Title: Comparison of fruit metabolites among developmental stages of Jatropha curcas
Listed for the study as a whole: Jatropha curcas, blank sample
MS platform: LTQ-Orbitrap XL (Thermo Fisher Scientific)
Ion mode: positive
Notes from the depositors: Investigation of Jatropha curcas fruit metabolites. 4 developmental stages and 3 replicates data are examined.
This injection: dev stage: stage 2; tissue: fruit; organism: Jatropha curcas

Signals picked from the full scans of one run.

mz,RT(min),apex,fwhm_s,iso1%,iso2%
335.095,7.05,8.8e4,7,-,-
464.187,7.05,7.8e4,5,-,-
475.166,7.07,6.7e5,8,15,-
522.203,7.07,6.5e5,8,20,-
662.214,7.07,6.0e5,8,21,-
624.235,7.07,5.6e5,5,23,-
492.192,7.07,3.8e5,7,-,-
276.119,7.07,3.2e5,7,-,-
447.171,7.07,2.9e5,7,-,-
285.118,7.07,2.7e5,8,-,-
356.119,7.07,2.5e5,8,-,-
217.118,7.07,2.4e5,7,-,-
645.164,7.07,2.1e5,5,-,-
323.097,7.07,2.1e5,8,-,-
513.121,7.07,1.9e5,11,-,-
344.155,7.07,1.5e5,16,-,-
212.113,7.07,1.4e5,8,-,-
368.155,7.07,1.3e5,10,-,-
683.143,7.07,1.3e5,6,-,-
505.176,7.07,1.2e5,8,-,-
124.039,7.07,9.5e4,8,-,-
316.160,7.07,8.7e4,11,-,-
100.039,7.07,8.6e4,7,-,-
173.116,7.07,8.5e4,10,-,-
374.504,7.07,8.0e4,6,-,-
299.134,7.07,7.4e4,13,-,-
348.070,7.10,6.7e5,6,-,-
232.118,7.10,6.0e5,6,-,-
340.124,7.10,6.0e5,6,-,-
246.145,7.10,5.2e5,5,-,-
178.107,7.10,4.9e5,6,-,-
192.050,7.10,4.8e5,6,-,-
725.235,7.10,4.7e5,6,-,-
300.129,7.10,4.7e5,6,-,-
137.065,7.10,4.2e5,5,-,-
177.039,7.10,4.1e5,5,-,-
219.098,7.10,3.8e5,6,-,-
204.123,7.10,3.6e5,5,-,-
230.114,7.10,3.4e5,6,-,-
348.140,7.10,3.4e5,10,-,-
232.129,7.10,3.2e5,8,-,-
189.051,7.10,2.9e5,6,-,-
322.150,7.10,2.9e5,5,-,-
170.056,7.10,2.9e5,5,-,-
333.064,7.10,2.7e5,5,-,-
263.124,7.10,2.5e5,5,-,-
165.076,7.10,2.4e5,6,-,-
262.140,7.10,2.3e5,6,-,-
364.135,7.10,2.3e5,6,-,-
145.061,7.10,2.3e5,10,-,-
177.051,7.10,2.1e5,5,-,-
320.145,7.10,2.1e5,6,-,-
128.071,7.10,1.9e5,10,-,-
487.166,7.10,1.9e5,6,-,-
219.086,7.10,1.8e5,5,-,-
305.087,7.10,1.8e5,6,-,-
334.124,7.10,1.7e5,6,-,-
378.151,7.10,1.7e5,5,-,-
321.058,7.10,1.7e5,6,-,-
189.123,7.10,1.6e5,8,-,-
277.103,7.10,1.6e5,8,-,-
339.092,7.10,1.6e5,5,-,-
177.076,7.10,1.5e5,8,-,-
142.086,7.10,1.4e5,6,-,-
354.139,7.10,1.4e5,8,-,-
361.053,7.10,1.4e5,6,-,-
292.150,7.10,1.3e5,10,-,-
189.076,7.10,1.2e5,6,-,-
283.102,7.10,1.2e5,5,-,-
150.077,7.10,1.2e5,10,-,-
157.050,7.10,1.0e5,10,-,-
179.055,7.10,9.8e4,8,-,-
175.060,7.10,9.5e4,10,-,-
164.092,7.10,8.7e4,15,-,-
205.071,7.10,8.7e4,11,-,-
645.187,7.10,7.9e4,6,-,-
479.139,7.10,7.8e4,5,-,-
178.071,7.10,7.3e4,6,-,-
233.113,7.13,6.1e5,6,-,-
559.168,7.13,5.1e5,6,-,-
463.167,7.13,4.8e5,8,-,-
610.184,7.13,3.9e5,6,-,-
629.173,7.13,3.5e5,6,59,-
220.118,7.13,3.3e5,8,-,-
173.092,7.13,3.2e5,6,-,-
146.092,7.13,2.7e5,5,-,-
130.050,7.13,2.6e5,22,-,-
174.113,7.13,2.4e5,8,-,-
162.112,7.13,2.3e5,13,-,-
162.076,7.13,2.1e5,13,-,-
290.135,7.13,1.9e5,10,-,-
463.136,7.13,1.8e5,6,-,-
346.124,7.13,1.8e5,6,-,-
192.123,7.13,1.7e5,8,-,-
159.113,7.13,1.5e5,10,-,-
467.061,7.13,1.4e5,8,-,-
278.572,7.13,1.2e5,8,-,-
470.145,7.13,1.2e5,6,-,-
333.082,7.13,1.1e5,20,-,-
342.602,7.13,8.7e4,6,-,-
241.029,7.13,8.3e4,6,-,-
784.272,7.13,7.2e4,8,-,-
289.151,7.13,7.1e4,6,-,-
148.060,7.15,3.4e5,11,-,-
244.129,7.15,2.5e5,10,-,-
135.029,7.15,2.0e5,8,-,-
478.141,7.15,1.8e5,10,32,-
188.092,7.15,1.4e5,13,-,-
172.985,7.15,1.1e5,15,-,-
419.110,7.15,8.6e4,8,-,-
206.139,7.15,7.3e4,10,-,-
494.133,7.15,6.6e4,8,-,-
342.139,7.18,5.1e5,10,14,-
287.196,7.18,2.1e5,6,-,-
168.066,7.18,1.5e5,8,-,-
386.073,7.18,1.3e5,11,-,-
298.150,7.18,1.3e5,8,-,-
144.105,7.18,1.1e5,10,-,-
479.198,7.18,1.1e5,10,-,-
356.155,7.18,1.1e5,10,-,-
152.056,7.18,1.0e5,15,-,-
156.077,7.18,1.0e5,11,-,-
307.094,7.18,9.7e4,11,-,-
317.146,7.18,9.1e4,6,-,-
321.962,7.18,8.8e4,15,-,-
118.082,7.18,7.0e4,6,-,-
291.020,7.23,2.3e5,24,12,16
221.013,7.23,9.1e4,17,-,-
146.013,7.23,7.0e4,17,-,-
307.095,7.26,1.2e5,5,-,-
250.153,7.26,7.7e4,7,-,-
276.155,7.26,7.0e4,7,-,-
231.097,7.29,2.1e5,12,-,-
524.143,7.29,2.0e5,15,21,-
429.045,7.29,7.3e4,37,-,-
250.016,7.29,6.8e4,22,-,-
248.982,7.32,3.7e5,53,7,-
256.102,7.32,1.4e5,49,-,-
1123.677,7.32,9.0e4,101,-,-
187.108,7.34,3.1e5,16,9,-
146.053,7.34,1.6e5,88,-,-
177.023,7.34,1.3e5,56,-,-
139.050,7.34,9.3e4,10,-,-
190.071,7.34,6.4e4,16,-,-
189.123,7.37,3.0e5,12,-,-
203.052,7.40,1.2e5,78,-,-
369.011,7.40,8.1e4,45,-,-
237.018,7.40,7.2e4,32,-,-
301.150,7.40,6.5e4,12,-,-
360.150,7.43,3.5e5,43,16,-
172.060,7.43,1.6e5,16,-,-
381.079,7.43,1.4e5,32,-,-
284.134,7.43,1.1e5,36,-,-
309.039,7.43,8.5e4,55,-,-
485.071,7.43,7.0e4,23,-,-
339.050,7.46,4.7e5,52,-,-
365.029,7.46,1.5e5,41,-,-
314.144,7.46,6.7e4,20,-,-
578.596,7.49,6.5e4,9,-,-
305.008,7.52,9.3e4,22,-,-
383.040,7.52,7.0e4,34,-,-
128.018,7.56,9.1e4,39,-,-
818.412,7.65,2.7e5,143,-,-
541.281,7.65,1.6e5,83,-,-
593.272,7.65,1.5e5,17,-,-
107.505,7.65,9.2e4,46,-,-
321.039,7.68,9.6e4,56,-,-
474.075,7.68,7.7e4,47,-,-
392.287,7.71,8.0e4,146,-,-
1146.753,7.74,8.8e4,89,-,-
593.940,7.74,6.5e4,7,-,-
540.612,7.77,4.2e5,270,-,-
436.342,7.77,8.1e4,55,29,-
473.071,7.80,3.9e5,50,-,-
221.013,7.80,1.0e5,20,-,-
154.002,7.83,4.2e5,55,-,-
391.284,7.83,2.9e5,809,-,-
229.974,7.83,1.6e5,52,-,-
306.997,7.83,1.1e5,53,-,-
246.019,7.83,7.0e4,37,-,-
204.992,7.86,5.1e5,53,-,-
593.606,7.86,1.2e5,44,-,-
427.030,7.86,1.1e5,24,-,-
239.050,7.86,6.4e4,52,-,-
322.969,7.89,1.4e5,53,-,-
244.034,7.89,1.0e5,26,-,-
467.061,7.89,7.6e4,18,-,-
340.123,7.92,7.2e4,20,-,-
265.050,7.98,2.0e5,46,-,-
351.014,7.98,1.7e5,44,-,-
251.016,7.98,7.1e4,26,-,-
155.107,8.01,6.6e4,257,-,-
127.039,8.05,5.2e5,11,-,-
333.039,8.05,7.1e4,25,-,-
363.014,8.08,7.0e4,23,-,-
235.175,8.11,7.1e4,15,-,-
221.023,8.14,7.8e4,56,-,-
127.039,8.17,5.5e5,11,-,-
177.034,8.17,3.2e5,26,-,-
265.091,8.20,4.9e5,36,-,-
